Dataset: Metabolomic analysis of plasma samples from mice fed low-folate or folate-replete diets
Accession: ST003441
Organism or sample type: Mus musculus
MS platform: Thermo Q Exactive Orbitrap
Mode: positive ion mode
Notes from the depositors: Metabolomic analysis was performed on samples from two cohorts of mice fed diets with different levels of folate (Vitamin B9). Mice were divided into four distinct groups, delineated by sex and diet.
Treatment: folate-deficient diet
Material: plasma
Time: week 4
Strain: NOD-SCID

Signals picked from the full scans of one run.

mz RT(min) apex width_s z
271.166 2.78 9.5e4 89 -
168.113 2.78 9.2e4 22 -
829.553 2.78 7.7e4 20 -
120.056 2.78 6.7e4 11 -
318.300 2.78 5.9e4 7 -
202.170 2.80 4.1e5 10 -
202.257 2.80 2.4e5 20 -
204.186 2.80 2.2e5 11 -
208.155 2.80 1.5e5 43 -
203.176 2.80 1.3e5 17 -
115.075 2.80 1.1e5 53 -
139.087 2.80 1.1e5 59 -
227.139 2.80 8.7e4 7 -
245.095 2.80 8.5e4 7 -
144.102 2.80 7.1e4 19 -
911.979 2.80 6.7e4 12 -
872.768 2.80 6.1e4 17 -
805.620 2.80 5.2e4 7 -
202.193 2.82 2.0e5 20 -
226.068 2.82 1.6e5 18 -
131.070 2.82 6.9e4 10 -
71.085 2.82 5.6e4 8 -
203.178 2.84 2.3e5 13 -
161.096 2.84 1.0e5 88 -
165.102 2.84 8.3e4 137 -
169.122 2.84 7.8e4 28 -
744.588 2.84 6.5e4 19 -
155.082 2.84 6.4e4 28 -
140.071 2.84 6.0e4 18 -
102.091 2.86 4.5e5 19 -
714.617 2.86 1.5e5 105 -
92.732 2.86 9.1e4 11 -
199.097 2.86 6.3e4 41 -
182.118 2.88 3.4e5 41 -
85.065 2.88 1.8e5 22 -
73.076 2.88 1.0e5 55 -
127.087 2.88 7.8e4 16 -
244.133 2.88 6.2e4 12 -
225.123 2.88 6.1e4 11 -
203.178 2.90 2.5e5 10 -
384.221 2.90 2.2e5 183 -
137.096 2.90 1.8e5 46 -
193.159 2.90 1.2e5 68 -
181.097 2.90 1.0e5 34 -
246.187 2.90 1.0e5 20 -
192.069 2.90 9.3e4 16 -
81.070 2.90 8.5e4 44 -
452.322 2.90 7.7e4 23 -
154.123 2.92 3.8e5 41 -
264.123 2.92 7.0e4 14 -
209.154 2.92 6.7e4 13 -
166.117 2.92 6.2e4 11 -
86.096 2.92 4.5e4 8 -
175.087 2.94 4.2e5 26 -
217.107 2.94 3.1e5 44 -
206.175 2.94 2.0e5 14 -
216.123 2.94 1.5e5 32 -
123.080 2.94 7.8e4 13 -
98.984 2.94 7.6e4 150 -
181.086 2.94 6.2e4 14 -
212.116 2.94 5.8e4 10 -
202.107 2.96 1.8e5 16 -
240.121 2.96 7.1e4 10 -
201.087 2.96 6.5e4 8 -
168.113 2.96 5.5e4 11 -
252.049 2.96 5.0e4 13 -
211.108 2.96 4.9e4 11 -
402.212 2.98 2.0e5 16 -
251.103 2.98 2.0e5 23 -
248.149 2.98 1.6e5 29 -
123.092 2.98 1.4e5 24 -
208.133 2.98 1.1e5 48 -
115.095 2.98 1.0e5 17 -
220.182 2.98 7.7e4 29 -
887.562 2.98 7.6e4 37 -
96.064 2.98 7.1e4 6 -
171.077 2.98 6.8e4 20 -
111.080 2.98 6.1e4 7 -
370.354 3.00 2.7e5 154 -
180.066 3.00 2.3e5 19 -
212.177 3.00 1.6e5 28 -
105.033 3.00 1.6e5 19 -
235.118 3.00 1.3e5 17 -
80.049 3.00 1.1e5 30 -
175.148 3.00 7.7e4 25 -
816.642 3.00 6.6e4 17 -
252.997 3.00 6.1e4 12 -
150.091 3.00 4.4e4 10 -
118.065 3.02 4.1e5 36 -
212.128 3.02 3.2e5 36 -
127.050 3.02 2.3e5 16 -
84.508 3.02 1.3e5 10 -
191.107 3.02 1.3e5 13 -
314.180 3.02 1.1e5 46 -
229.118 3.02 8.3e4 23 -
87.063 3.02 8.3e4 12 -
270.155 3.02 7.5e4 24 -
152.082 3.02 7.4e4 66 -
181.122 3.02 6.8e4 16 -
831.571 3.02 6.5e4 19 -
